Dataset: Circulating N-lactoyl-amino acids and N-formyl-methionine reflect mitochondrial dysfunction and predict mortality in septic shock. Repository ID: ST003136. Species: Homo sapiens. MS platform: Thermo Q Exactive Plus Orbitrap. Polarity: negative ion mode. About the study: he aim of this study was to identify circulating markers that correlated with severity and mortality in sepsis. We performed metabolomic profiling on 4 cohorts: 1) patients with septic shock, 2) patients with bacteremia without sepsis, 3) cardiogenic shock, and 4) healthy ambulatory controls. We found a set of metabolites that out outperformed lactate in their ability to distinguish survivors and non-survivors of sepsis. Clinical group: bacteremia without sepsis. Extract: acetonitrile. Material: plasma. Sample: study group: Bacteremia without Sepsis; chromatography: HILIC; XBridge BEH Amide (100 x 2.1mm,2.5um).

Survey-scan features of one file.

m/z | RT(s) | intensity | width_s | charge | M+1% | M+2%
214.102 | 287 | 3.6e5 | 5 | - | - | -
262.070 | 287 | 3.6e5 | 7 | 1 | 14 | -
112.015 | 287 | 3.5e5 | 8 | - | - | -
958.886 | 287 | 2.9e5 | 8 | 1 | 25 | -
403.027 | 287 | 2.0e5 | 7 | - | - | -
140.023 | 287 | 2.0e5 | 8 | - | - | -
766.141 | 287 | 1.7e5 | 5 | 1 | 34 | -
322.065 | 287 | 1.7e5 | 6 | - | - | -
397.116 | 287 | 1.4e5 | 5 | - | - | -
198.023 | 287 | 1.4e5 | 7 | - | - | -
590.109 | 287 | 1.4e5 | 5 | - | - | -
211.001 | 287 | 1.2e5 | 7 | - | - | -
305.039 | 287 | 1.2e5 | 6 | - | - | -
608.048 | 287 | 1.1e5 | 6 | - | - | -
452.077 | 287 | 1.0e5 | 12 | - | - | -
307.084 | 287 | 1.0e5 | 13 | - | - | -
797.096 | 287 | 9.1e4 | 6 | - | - | -
162.023 | 287 | 8.6e4 | 7 | - | - | -
383.122 | 287 | 8.5e4 | 5 | - | - | -
510.105 | 287 | 7.2e4 | 6 | - | - | -
332.079 | 287 | 6.7e4 | 8 | - | - | -
445.012 | 287 | 6.1e4 | 6 | - | - | -
93.035 | 287 | 6.0e4 | 6 | - | - | -
106.044 | 287 | 5.6e4 | 5 | - | - | -
401.062 | 287 | 4.8e4 | 5 | - | - | -
208.061 | 287 | 4.4e4 | 8 | - | - | -
278.044 | 287 | 4.0e4 | 5 | - | - | -
366.109 | 288 | 6.1e5 | 5 | - | - | -
264.035 | 288 | 3.8e5 | 9 | 1 | 8 | -
111.031 | 288 | 3.8e5 | 8 | - | - | -
360.130 | 288 | 3.7e5 | 5 | - | - | -
339.092 | 288 | 2.0e5 | 6 | - | - | -
242.052 | 288 | 1.8e5 | 6 | - | - | -
84.951 | 288 | 1.7e5 | 23 | - | - | -
239.991 | 288 | 1.7e5 | 9 | - | - | -
163.040 | 288 | 1.5e5 | 6 | - | - | -
544.148 | 288 | 9.3e4 | 5 | - | - | -
281.957 | 288 | 9.0e4 | 7 | - | - | -
410.147 | 288 | 8.7e4 | 5 | - | - | -
409.035 | 288 | 8.4e4 | 7 | - | - | -
339.056 | 288 | 8.2e4 | 6 | - | - | -
181.064 | 288 | 7.7e4 | 7 | - | - | -
467.091 | 288 | 6.0e4 | 5 | - | - | -
280.084 | 288 | 5.5e4 | 11 | - | - | -
346.038 | 288 | 4.4e4 | 8 | - | - | -
119.050 | 288 | 4.3e4 | 6 | - | - | -
114.935 | 288 | 4.3e4 | 12 | - | - | -
85.005 | 289 | 6.6e5 | 39 | - | - | -
82.954 | 289 | 3.8e5 | 19 | - | - | -
736.130 | 289 | 3.2e5 | 5 | - | - | -
122.000 | 289 | 3.0e5 | 8 | - | - | -
217.083 | 289 | 2.2e5 | 6 | - | - | -
324.072 | 289 | 2.0e5 | 8 | 1 | 24 | -
324.093 | 289 | 1.9e5 | 7 | - | - | -
166.003 | 289 | 1.6e5 | 9 | - | - | -
541.265 | 289 | 1.5e5 | 6 | 1 | 31 | -
705.176 | 289 | 1.5e5 | 4 | - | - | -
547.083 | 289 | 1.1e5 | 5 | - | - | -
529.144 | 289 | 8.5e4 | 5 | - | - | -
612.227 | 289 | 7.6e4 | 5 | - | - | -
88.988 | 289 | 6.2e4 | 11 | - | - | -
166.013 | 289 | 4.6e4 | 9 | - | - | -
331.071 | 289 | 4.5e4 | 15 | - | - | -
135.971 | 289 | 3.9e4 | 21 | - | - | -
193.035 | 289 | 3.7e4 | 25 | - | - | -
171.020 | 289 | 3.2e4 | 38 | - | - | -
513.141 | 290 | 3.3e5 | 7 | - | - | -
147.030 | 290 | 3.3e5 | 12 | - | - | -
683.194 | 290 | 2.4e5 | 6 | 1 | 37 | -
691.140 | 290 | 2.1e5 | 5 | - | - | -
880.186 | 290 | 2.1e5 | 5 | - | - | -
181.949 | 290 | 1.7e5 | 12 | - | - | -
194.906 | 290 | 1.7e5 | 11 | - | - | -
278.981 | 290 | 1.3e5 | 11 | - | - | -
466.121 | 290 | 1.2e5 | 5 | - | - | -
187.036 | 290 | 6.8e4 | 8 | - | - | -
384.047 | 290 | 6.1e4 | 5 | - | - | -
343.995 | 290 | 5.3e4 | 12 | - | - | -
240.080 | 290 | 5.1e4 | 6 | - | - | -
175.061 | 290 | 4.5e4 | 22 | - | - | -
284.268 | 290 | 3.4e4 | 11 | - | - | -
94.030 | 290 | 3.4e4 | 37 | - | - | -
426.013 | 291 | 8.2e5 | 6 | 1 | 23 | -
348.070 | 291 | 7.8e5 | 7 | 1 | 16 | -
471.125 | 291 | 6.0e5 | 6 | 1 | 20 | -
72.578 | 291 | 5.9e5 | 5 | - | - | -
483.148 | 291 | 4.4e5 | 7 | 1 | 25 | -
191.020 | 291 | 4.4e5 | 11 | - | - | -
389.084 | 291 | 3.4e5 | 7 | - | - | -
134.028 | 291 | 3.2e5 | 6 | - | - | -
362.065 | 291 | 3.1e5 | 5 | - | - | -
175.025 | 291 | 2.9e5 | 7 | - | - | -
200.986 | 291 | 2.1e5 | 7 | - | - | -
152.996 | 291 | 1.5e5 | 5 | - | - | -
107.038 | 291 | 1.4e5 | 5 | - | - | -
408.091 | 291 | 1.2e5 | 5 | - | - | -
72.577 | 291 | 1.2e5 | 5 | - | - | -
410.050 | 291 | 1.1e5 | 5 | - | - | -
536.162 | 291 | 1.0e5 | 7 | - | - | -
504.136 | 291 | 9.6e4 | 5 | - | - | -
200.968 | 291 | 9.6e4 | 5 | - | - | -
81.524 | 291 | 9.1e4 | 6 | - | - | -
136.007 | 291 | 8.5e4 | 7 | - | - | -
364.062 | 291 | 8.3e4 | 6 | - | - | -
122.025 | 291 | 7.7e4 | 14 | - | - | -
678.106 | 291 | 7.4e4 | 7 | - | - | -
364.044 | 291 | 6.5e4 | 6 | - | - | -
129.092 | 291 | 6.4e4 | 50 | - | - | -
115.004 | 291 | 4.8e4 | 13 | - | - | -
156.001 | 291 | 4.7e4 | 49 | - | - | -
129.031 | 291 | 3.6e4 | 12 | - | - | -
277.074 | 291 | 3.3e4 | 7 | - | - | -
267.090 | 291 | 3.1e4 | 38 | - | - | -
198.075 | 292 | 3.1e5 | 7 | - | - | -
296.135 | 292 | 3.1e5 | 6 | - | - | -
473.141 | 292 | 3.0e5 | 6 | - | - | -
117.069 | 292 | 2.4e5 | 6 | - | - | -
454.092 | 292 | 1.7e5 | 8 | - | - | -
188.093 | 292 | 1.2e5 | 8 | - | - | -
489.059 | 292 | 1.2e5 | 5 | - | - | -
547.178 | 292 | 1.1e5 | 6 | - | - | -
778.198 | 292 | 9.2e4 | 5 | - | - | -
199.007 | 292 | 6.2e4 | 9 | - | - | -
181.000 | 292 | 5.8e4 | 11 | - | - | -
316.045 | 292 | 5.7e4 | 8 | - | - | -
80.965 | 292 | 5.2e4 | 5 | - | - | -
227.202 | 292 | 5.0e4 | 11 | - | - | -
477.113 | 292 | 4.9e4 | 7 | - | - | -
195.905 | 292 | 3.1e4 | 11 | - | - | -
130.051 | 294 | 2.3e5 | 6 | - | - | -
455.131 | 294 | 2.2e5 | 5 | - | - | -
291.109 | 294 | 2.1e5 | 5 | - | - | -
723.114 | 294 | 2.0e5 | 5 | - | - | -
576.117 | 294 | 1.5e5 | 5 | - | - | -
620.082 | 294 | 1.5e5 | 6 | - | - | -
598.099 | 294 | 9.9e4 | 5 | - | - | -
745.096 | 294 | 9.5e4 | 5 | - | - | -
194.021 | 294 | 5.3e4 | 8 | - | - | -
116.035 | 295 | 6.5e5 | 7 | - | - | -
124.002 | 295 | 4.1e5 | 6 | - | - | -
227.961 | 295 | 4.1e5 | 5 | - | - | -
134.895 | 295 | 3.3e5 | 5 | - | - | -
521.033 | 295 | 2.9e5 | 5 | - | - | -
307.047 | 295 | 2.8e5 | 6 | - | - | -
418.001 | 295 | 2.3e5 | 6 | - | - | -
286.978 | 295 | 2.2e5 | 6 | - | - | -
257.078 | 295 | 2.1e5 | 5 | - | - | -
189.040 | 295 | 2.1e5 | 5 | - | - | -
251.018 | 295 | 1.8e5 | 5 | - | - | -
104.036 | 295 | 1.8e5 | 7 | - | - | -
543.015 | 295 | 1.6e5 | 5 | - | - | -
84.046 | 295 | 1.4e5 | 6 | - | - | -
210.038 | 295 | 1.1e5 | 11 | - | - | -
145.014 | 295 | 1.0e5 | 18 | - | - | -
124.053 | 295 | 9.6e4 | 7 | - | - | -
564.997 | 295 | 9.4e4 | 5 | - | - | -
136.892 | 295 | 9.2e4 | 7 | - | - | -
176.002 | 295 | 8.9e4 | 8 | - | - | -
345.097 | 295 | 7.5e4 | 5 | - | - | -
767.078 | 295 | 5.7e4 | 5 | - | - | -
281.067 | 296 | 5.9e5 | 7 | - | - | -
329.029 | 296 | 3.9e5 | 8 | - | - | -
275.032 | 296 | 2.1e5 | 6 | - | - | -
156.053 | 296 | 1.9e5 | 15 | - | - | -
164.000 | 296 | 1.3e5 | 7 | - | - | -
900.861 | 296 | 1.2e5 | 6 | - | - | -
476.025 | 296 | 1.2e5 | 6 | - | - | -
229.083 | 296 | 1.1e5 | 4 | - | - | -
109.041 | 296 | 8.6e4 | 44 | - | - | -
150.017 | 296 | 8.1e4 | 6 | - | - | -
223.098 | 296 | 8.1e4 | 7 | - | - | -
333.099 | 296 | 7.8e4 | 5 | - | - | -
165.019 | 296 | 6.9e4 | 12 | - | - | -
394.075 | 296 | 6.2e4 | 5 | - | - | -
333.057 | 296 | 5.6e4 | 7 | - | - | -
191.108 | 296 | 4.9e4 | 5 | - | - | -
183.963 | 296 | 4.1e4 | 5 | - | - | -
115.015 | 296 | 3.3e4 | 8 | - | - | -
255.087 | 297 | 2.7e5 | 6 | - | - | -
452.138 | 297 | 2.3e5 | 5 | - | - | -
334.095 | 297 | 2.0e5 | 6 | - | - | -
334.081 | 297 | 1.5e5 | 7 | - | - | -
338.109 | 297 | 1.3e5 | 8 | - | - | -
397.116 | 297 | 1.1e5 | 6 | - | - | -
181.966 | 297 | 8.8e4 | 7 | - | - | -
192.029 | 297 | 8.1e4 | 6 | - | - | -
285.095 | 297 | 7.0e4 | 6 | - | - | -
145.050 | 297 | 6.9e4 | 9 | - | - | -
147.043 | 297 | 5.3e4 | 5 | - | - | -
215.104 | 297 | 3.1e4 | 7 | - | - | -
130.051 | 298 | 7.7e5 | 13 | - | - | -
293.069 | 298 | 6.7e5 | 6 | - | - | -
326.109 | 298 | 5.7e5 | 15 | 1 | 13 | -
158.119 | 298 | 3.3e5 | 6 | - | - | -
102.056 | 298 | 3.0e5 | 6 | - | - | -
99.007 | 298 | 2.6e5 | 24 | - | - | -
349.125 | 298 | 2.4e5 | 9 | - | - | -
529.204 | 298 | 2.2e5 | 6 | - | - | -
174.077 | 298 | 1.7e5 | 12 | - | - | -
202.108 | 298 | 1.6e5 | 10 | - | - | -
